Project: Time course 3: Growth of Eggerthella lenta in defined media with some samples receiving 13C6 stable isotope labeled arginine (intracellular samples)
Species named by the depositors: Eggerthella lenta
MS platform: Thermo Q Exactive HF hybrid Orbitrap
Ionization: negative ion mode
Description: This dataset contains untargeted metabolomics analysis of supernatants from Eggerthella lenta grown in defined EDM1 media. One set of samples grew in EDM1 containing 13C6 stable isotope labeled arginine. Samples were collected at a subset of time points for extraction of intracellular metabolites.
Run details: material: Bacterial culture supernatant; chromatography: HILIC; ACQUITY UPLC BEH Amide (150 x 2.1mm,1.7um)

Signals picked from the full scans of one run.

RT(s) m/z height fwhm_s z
62 100.934 9.1e6 2 -
62 129.936 8.7e5 2 -
62 252.916 6.4e5 2 -
62 130.087 5.9e5 4 1
62 98.939 5.5e5 2 -
62 241.899 3.5e5 2 -
62 174.926 3.4e5 2 -
62 207.919 3.4e5 4 -
62 338.859 3.1e5 2 -
62 116.072 2.6e5 4 -
62 200.859 2.2e5 2 -
62 171.932 1.8e5 2 -
62 102.932 1.6e5 5 -
62 207.931 1.4e5 3 -
62 216.854 1.1e5 2 -
62 140.986 1.0e5 3 -
62 175.925 9.2e4 2 -
62 89.926 9.0e4 2 -
62 163.929 8.8e4 3 -
62 130.937 8.5e4 2 -
62 103.920 8.2e4 3 -
62 323.873 8.2e4 2 -
63 190.929 6.9e6 5 -
63 212.075 5.7e6 20 -
63 231.932 5.1e6 5 -
63 146.939 4.7e6 5 1
63 187.942 9.6e5 5 -
63 336.859 6.1e5 3 -
63 248.922 5.7e5 5 -
63 232.932 5.0e5 5 1
63 362.876 4.5e5 5 1
63 188.933 4.1e5 5 -
63 225.897 4.0e5 5 -
63 144.943 3.0e5 5 -
63 229.937 2.6e5 5 -
63 214.071 2.5e5 18 -
63 224.909 2.1e5 3 -
63 240.911 2.1e5 3 1
63 233.930 2.0e5 8 -
63 348.860 1.9e5 3 -
63 159.887 1.7e5 3 -
63 290.854 1.5e5 3 -
63 239.093 1.5e5 2 -
63 164.072 1.4e5 5 1
63 285.909 1.2e5 5 -
63 227.895 1.1e5 4 -
63 147.939 1.1e5 5 -
63 188.941 1.1e5 5 -
63 242.888 1.1e5 3 -
63 307.856 1.0e5 4 -
63 202.929 9.8e4 5 -
63 175.929 9.1e4 3 -
63 390.871 9.0e4 8 -
63 239.903 8.7e4 5 -
63 191.929 8.5e4 4 -
63 321.873 8.2e4 3 -
63 116.035 2.6e5 3 -
63 117.019 2.4e5 3 -
65 213.079 5.6e5 20 -
65 134.895 2.0e5 5 -
65 118.924 1.1e5 5 -
65 163.897 2.0e5 5 -
65 215.869 1.6e5 4 -
65 121.030 1.6e5 25 -
65 214.880 1.3e5 4 -
65 257.819 1.1e5 2 -
65 299.919 1.1e5 5 -
65 255.822 1.1e5 2 -
65 217.866 9.8e4 4 -
65 265.851 9.1e4 2 -
65 146.966 8.9e4 5 -
66 116.921 4.2e5 5 -
67 178.881 3.7e6 5 1
67 242.176 7.9e5 2 1
67 160.904 1.3e5 4 -
67 115.903 1.2e5 3 -
67 228.884 9.0e4 4 -
67 199.881 3.2e7 3 -
67 186.904 4.3e6 4 -
67 274.859 4.0e6 3 -
67 200.881 3.5e6 3 1
67 201.877 2.4e6 3 -
67 235.926 2.1e6 4 1
67 142.914 2.0e6 3 -
67 157.901 1.9e6 3 -
67 197.887 1.5e6 2 -
67 216.883 5.9e5 3 -
67 261.881 5.6e5 3 -
67 187.904 4.3e5 3 1
67 158.901 2.5e5 2 -
67 143.914 2.3e5 4 -
67 265.148 2.1e5 3 -
67 246.864 2.0e5 3 -
67 184.909 1.9e5 3 -
67 248.904 1.8e5 3 -
67 182.875 1.2e5 4 -
67 188.899 1.2e5 3 -
67 140.919 9.3e4 3 -
67 155.906 9.0e4 3 -
68 287.836 5.0e7 2 1
68 229.861 7.3e6 3 -
68 264.830 6.9e6 3 -
68 112.986 3.7e6 3 1
68 285.841 3.1e6 2 -
68 266.827 3.0e6 3 -
68 324.841 2.1e6 3 1
68 231.856 8.7e5 2 1
68 61.988 5.4e5 3 -
68 68.996 5.2e5 3 -
68 203.906 5.0e5 3 -
68 227.866 4.7e5 2 -
68 262.835 4.3e5 2 -
68 141.906 3.9e5 2 -
68 325.185 3.4e5 2 1
68 268.823 3.2e5 2 -
68 144.067 3.1e5 6 -
68 272.863 2.9e5 2 -
68 311.169 2.6e5 2 -
68 244.909 2.1e5 3 -
68 156.013 2.0e5 7 -
68 265.830 1.8e5 2 -
68 248.859 1.8e5 2 -
68 210.060 1.5e5 7 -
68 230.860 1.5e5 3 -
68 159.916 1.5e5 3 -
68 322.846 1.4e5 2 -
68 339.200 1.2e5 3 -
68 260.879 9.0e4 3 -
68 255.865 8.4e4 4 -
68 241.824 1.2e6 3 -
68 206.855 9.4e5 4 -
68 251.852 8.8e5 4 -
68 243.821 8.0e5 3 -
68 158.082 3.9e5 7 1
68 208.851 3.5e5 4 -
68 253.849 3.2e5 4 -
68 130.051 2.4e5 6 1
68 307.905 2.2e5 3 -
68 311.864 1.9e5 4 -
68 98.025 1.9e5 6 -
68 245.817 1.7e5 3 -
68 192.067 1.2e5 7 -
68 265.858 1.2e5 3 -
68 228.161 9.7e4 3 -
69 301.835 1.2e6 3 -
69 117.019 9.9e5 6 1
69 128.035 9.5e5 6 1
69 116.035 8.0e5 6 1
69 233.874 6.9e5 5 -
69 303.832 5.2e5 3 -
69 130.944 3.8e5 5 -
69 218.817 3.2e5 3 -
69 228.846 3.1e5 4 -
69 176.875 2.9e5 4 -
69 220.814 2.7e5 3 -
69 129.056 2.4e5 6 -
69 230.843 2.1e5 4 -
69 102.020 1.8e5 7 -
69 89.024 1.7e5 12 -
69 268.843 1.6e5 5 -
69 142.051 1.6e5 39 -
69 238.875 1.5e5 4 -
69 242.852 1.4e5 4 -
69 118.051 1.3e5 59 -
69 236.886 1.3e5 3 -
69 87.009 1.2e5 11 -
69 222.811 1.1e5 3 -
69 225.853 9.4e4 4 -
69 302.835 9.2e4 4 -
69 178.872 9.2e4 4 -
69 299.839 9.0e4 4 -
69 193.877 8.8e4 5 -
70 61.988 1.9e6 2 -
70 278.829 6.8e5 4 -
70 280.826 4.5e5 4 -
70 239.887 3.4e5 4 -
70 183.848 2.3e5 6 -
70 288.857 1.5e5 6 -
70 185.845 1.4e5 7 -
70 111.020 1.4e5 131 -
70 282.822 1.2e5 4 -
70 284.899 1.1e5 5 -
70 245.836 1.1e5 4 -
70 182.893 1.0e5 4 -
70 220.896 1.4e5 8 -
71 210.867 1.0e6 7 -
72 237.886 1.3e6 6 -
72 212.864 3.7e5 7 -
73 61.988 3.3e6 4 -
73 61.988 3.3e6 5 -
73 155.874 5.1e5 8 -
73 189.858 2.9e5 7 -
73 245.895 2.2e5 8 -
73 168.887 1.4e5 6 -
73 163.929 1.4e5 6 -
73 191.932 1.3e5 38 -
73 240.902 1.3e5 7 -
73 146.909 1.2e5 7 -
73 161.914 8.1e4 8 -
74 241.899 1.6e6 6 1
